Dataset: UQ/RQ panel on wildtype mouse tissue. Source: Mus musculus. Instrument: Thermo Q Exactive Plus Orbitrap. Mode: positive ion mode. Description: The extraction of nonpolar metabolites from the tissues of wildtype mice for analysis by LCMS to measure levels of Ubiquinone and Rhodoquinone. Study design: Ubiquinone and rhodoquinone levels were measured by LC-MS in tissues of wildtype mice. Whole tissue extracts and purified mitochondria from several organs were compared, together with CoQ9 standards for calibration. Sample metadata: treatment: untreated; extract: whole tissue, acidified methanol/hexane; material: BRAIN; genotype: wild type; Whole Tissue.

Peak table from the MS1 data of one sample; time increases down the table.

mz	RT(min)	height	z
872.763	3.81	3.7e4	-
909.539	3.81	2.9e4	-
821.567	3.81	2.7e4	-
612.610	3.81	2.5e4	-
829.721	3.82	4.8e4	-
724.528	3.82	3.7e4	-
802.558	3.82	3.4e4	-
603.419	3.82	3.3e4	-
632.636	3.82	2.5e4	-
854.558	3.83	4.3e4	-
818.589	3.84	5.7e4	-
820.588	3.84	4.9e4	-
902.552	3.84	3.4e4	-
878.528	3.84	2.8e4	-
848.553	3.85	4.1e4	-
816.565	3.85	3.7e4	-
656.569	3.87	2.8e4	-
854.569	3.90	8.1e4	1
857.580	3.90	7.9e4	-
734.352	3.90	6.0e4	-
742.569	3.90	4.3e4	-
850.553	3.90	4.0e4	-
861.627	3.90	3.4e4	-
854.580	3.91	6.2e4	-
761.039	3.91	4.2e4	-
826.579	3.91	4.1e4	-
742.575	3.91	3.7e4	-
752.417	3.91	2.5e4	-
883.776	3.92	4.2e4	-
886.544	3.92	3.4e4	-
860.635	3.93	8.9e4	-
707.545	3.93	8.8e4	-
862.629	3.93	4.9e4	-
824.607	3.93	4.8e4	-
888.569	3.93	3.8e4	-
842.586	3.93	2.8e4	-
734.298	3.94	8.4e4	1
734.782	3.94	6.8e4	-
818.604	3.94	6.7e4	-
721.575	3.94	5.8e4	-
